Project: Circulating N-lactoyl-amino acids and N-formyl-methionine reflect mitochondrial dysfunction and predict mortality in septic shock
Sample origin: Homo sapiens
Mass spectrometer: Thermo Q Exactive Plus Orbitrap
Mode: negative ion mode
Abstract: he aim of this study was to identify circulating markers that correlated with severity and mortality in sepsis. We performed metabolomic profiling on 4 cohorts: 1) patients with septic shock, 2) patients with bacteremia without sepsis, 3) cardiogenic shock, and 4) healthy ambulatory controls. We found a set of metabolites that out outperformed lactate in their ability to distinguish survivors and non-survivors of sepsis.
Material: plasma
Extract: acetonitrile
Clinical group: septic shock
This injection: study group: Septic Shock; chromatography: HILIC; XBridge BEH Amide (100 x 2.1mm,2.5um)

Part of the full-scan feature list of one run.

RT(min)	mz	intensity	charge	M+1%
3.87	545.252	1.7e5	-	-
3.87	374.046	1.6e5	-	-
3.87	258.992	1.5e5	-	-
3.87	343.995	1.4e5	-	-
3.87	191.093	1.4e5	-	-
3.87	231.045	1.4e5	-	-
3.87	169.834	1.4e5	-	-
3.87	216.051	1.3e5	-	-
3.87	286.772	1.3e5	-	-
3.87	303.051	1.2e5	-	-
3.87	191.083	1.2e5	-	-
3.87	371.105	1.0e5	-	-
3.87	167.837	1.0e5	-	-
3.87	118.981	9.6e4	-	-
3.87	113.036	9.4e4	-	-
3.87	113.097	8.7e4	-	-
3.87	281.055	8.5e4	-	-
3.87	189.041	7.8e4	-	-
3.87	394.031	7.1e4	-	-
3.87	233.155	6.2e4	-	-
3.87	476.183	5.9e4	-	-
3.87	92.931	5.2e4	-	-
3.89	298.043	9.7e5	-	-
3.89	308.078	9.2e5	-	-
3.89	269.067	8.9e5	-	-
3.89	268.801	6.1e5	-	-
3.89	152.884	5.7e5	-	-
3.89	150.887	5.3e5	-	-
3.89	223.061	5.3e5	-	-
3.89	389.138	4.8e5	1	22
3.89	213.017	4.3e5	-	-
3.89	210.842	3.9e5	-	-
3.89	332.154	3.8e5	-	-
3.89	398.102	3.7e5	-	-
3.89	98.967	3.2e5	-	-
3.89	225.113	2.7e5	-	-
3.89	267.074	2.7e5	-	-
3.89	201.027	2.6e5	-	-
3.89	259.076	2.4e5	-	-
3.89	171.078	2.3e5	-	-
3.89	162.843	2.2e5	-	-
3.89	219.037	2.2e5	-	-
3.89	276.978	1.9e5	-	-
3.89	154.881	1.8e5	-	-
3.89	528.090	1.7e5	-	-
3.89	284.775	1.7e5	-	-
3.89	363.049	1.5e5	-	-
3.89	272.795	1.4e5	-	-
3.89	222.968	1.4e5	-	-
3.89	200.986	1.3e5	-	-
3.89	329.101	1.3e5	-	-
3.89	147.047	1.3e5	-	-
3.89	405.132	1.2e5	-	-
3.89	400.099	1.2e5	-	-
3.89	166.984	1.1e5	-	-
3.89	347.065	1.1e5	-	-
3.89	173.046	1.0e5	-	-
3.89	129.092	1.0e5	-	-
3.89	186.077	9.9e4	-	-
3.89	155.046	9.4e4	-	-
3.89	100.946	9.3e4	-	-
3.89	207.054	8.6e4	-	-
3.89	479.229	8.5e4	-	-
3.89	102.064	8.0e4	-	-
3.89	429.177	7.6e4	-	-
3.89	254.939	7.6e4	-	-
3.89	384.718	7.1e4	-	-
3.89	331.104	7.1e4	-	-
3.89	122.976	6.8e4	-	-
3.89	245.140	6.8e4	-	-
3.89	275.036	6.7e4	-	-
3.89	313.057	6.0e4	-	-
3.89	166.861	5.9e4	-	-
3.89	124.040	5.5e4	-	-
3.91	133.051	9.5e5	-	-
3.91	414.096	9.2e5	1	20
3.91	87.045	8.8e5	-	-
3.91	439.044	8.4e5	1	20
3.91	96.970	7.9e5	-	-
3.91	84.951	6.6e5	-	-
3.91	270.798	3.8e5	-	-
3.91	266.804	3.4e5	-	-
3.91	98.949	3.1e5	-	-
3.91	208.845	2.8e5	-	-
3.91	241.145	2.5e5	-	-
3.91	227.034	2.0e5	-	-
3.91	212.840	2.0e5	-	-
3.91	140.913	1.9e5	-	-
3.91	326.760	1.8e5	-	-
3.91	323.081	1.7e5	-	-
3.91	158.021	1.6e5	-	-
3.91	450.073	1.6e5	-	-
3.91	142.910	1.4e5	-	-
3.91	268.974	1.4e5	-	-
3.91	328.757	1.1e5	-	-
3.91	153.869	8.8e4	-	-
3.91	213.052	8.3e4	-	-
3.91	359.113	7.9e4	-	-
3.91	278.975	7.4e4	-	-
3.91	572.235	6.8e4	-	-
